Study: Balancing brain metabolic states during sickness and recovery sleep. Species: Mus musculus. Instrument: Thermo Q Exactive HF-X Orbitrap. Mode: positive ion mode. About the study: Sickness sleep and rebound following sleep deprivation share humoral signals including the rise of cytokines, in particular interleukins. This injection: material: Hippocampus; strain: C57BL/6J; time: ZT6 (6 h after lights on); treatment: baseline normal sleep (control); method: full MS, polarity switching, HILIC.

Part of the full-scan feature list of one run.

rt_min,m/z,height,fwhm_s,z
11.53,212.0894,5.1e5,45,-
11.53,406.1453,3.5e5,7,-
11.55,341.0031,1.8e6,8,-
11.55,176.9899,1.6e6,11,-
11.55,516.9670,8.9e5,8,-
11.55,614.7721,5.4e5,10,-
11.55,714.7247,4.1e5,9,-
11.55,692.9305,2.9e5,10,-
11.57,322.9925,4.7e6,8,1
11.59,104.1071,5.2e6,9,-
11.59,128.1070,2.4e6,7,-
11.59,124.0870,2.2e6,8,-
11.59,306.0751,3.2e5,10,-
11.59,224.0764,3.0e5,8,-
11.61,176.9533,1.4e6,16,-
11.61,333.9402,7.8e5,9,-
11.61,212.1011,5.1e5,86,-
11.61,492.8775,3.3e5,9,-
11.63,176.9908,1.5e6,4,-
11.63,316.9138,5.7e5,10,-
11.64,668.8416,2.6e5,9,-
11.66,175.1442,1.1e6,11,1
11.70,199.9871,3.4e6,94,-
11.70,610.1836,2.9e5,25,-
11.70,710.2200,2.8e5,9,-
11.72,464.0811,5.1e6,9,1
11.72,176.9528,1.3e6,4,-
11.74,128.1070,2.5e6,9,-
11.74,167.1066,3.1e5,54,-
11.74,126.0549,3.0e5,138,-
11.76,104.0706,5.7e6,69,-
11.76,171.1128,3.0e6,31,-
11.76,176.9902,1.4e6,8,-
11.76,152.0706,5.3e5,36,1
11.78,150.0267,7.4e5,189,-
11.78,194.0030,6.8e5,99,1
11.78,334.9241,4.8e5,69,-
11.78,119.0896,4.7e5,283,-
11.78,709.7898,2.9e5,13,-
11.79,434.1401,4.6e5,7,-
11.79,258.9166,4.5e5,19,-
11.79,434.8804,3.9e5,24,-
11.79,632.8136,3.1e5,10,-
11.81,176.9517,1.4e6,7,-
11.81,321.9124,9.4e5,20,1
11.81,212.0998,5.5e5,25,-
11.83,91.0542,1.1e6,159,-
11.83,176.9783,4.8e5,11,-
11.85,135.1015,3.1e6,70,-
11.85,275.9431,6.4e5,21,-
11.85,178.1336,4.2e5,20,1
11.87,124.0869,2.2e6,13,-
11.87,176.9531,1.2e6,7,-
11.87,456.8497,3.4e5,21,-
11.89,397.9203,4.5e5,54,-
11.91,203.1502,2.2e6,11,1
11.91,212.1200,3.5e5,10,-
11.94,124.0869,2.1e6,8,-
11.94,176.9515,1.2e6,6,-
11.94,406.1452,4.2e5,8,-
11.96,95.9966,4.1e5,19,-
11.98,98.9842,2.2e6,9,-
11.98,193.9927,6.0e5,30,-
11.98,212.0695,3.6e5,8,-
12.00,176.9522,1.3e6,6,-
12.00,341.0031,6.7e5,9,-
12.00,516.9669,2.8e5,8,-
12.02,176.9671,1.3e6,24,-
12.02,72.0807,2.6e5,17,-
12.04,510.8882,2.6e5,92,-
12.09,194.0844,4.4e6,7,-
12.09,135.1015,3.0e6,16,-
12.09,98.9841,1.9e6,4,-
12.09,125.0709,1.4e6,170,-
12.09,176.9909,1.2e6,9,-
12.09,238.0238,4.0e5,16,-
12.11,212.1194,3.6e5,12,-
12.13,176.9898,1.2e6,12,-
12.13,352.9872,3.5e5,12,-
12.15,176.9669,1.4e6,26,-
12.15,176.9771,6.6e5,30,-
12.15,352.9227,6.4e5,47,-
12.15,193.9933,5.5e5,34,-
12.17,194.0846,4.0e6,7,-
12.17,124.0869,2.2e6,41,-
12.17,176.9513,8.9e5,8,-
12.20,95.9966,3.0e5,9,-
12.26,132.1019,2.7e6,27,-
12.26,176.9527,1.1e6,16,-
12.26,130.0863,9.4e5,11,-
12.26,84.0808,4.0e5,11,-
12.26,212.0697,3.5e5,13,-
12.28,135.1015,2.8e6,8,-
12.28,193.9927,5.6e5,36,-
12.30,98.9841,1.9e6,17,-
12.34,176.9669,1.3e6,38,-
12.34,100.1120,5.3e5,19,-
12.35,86.0600,1.7e6,111,1
12.35,95.9965,2.6e5,6,-
12.37,190.0498,5.9e5,188,-
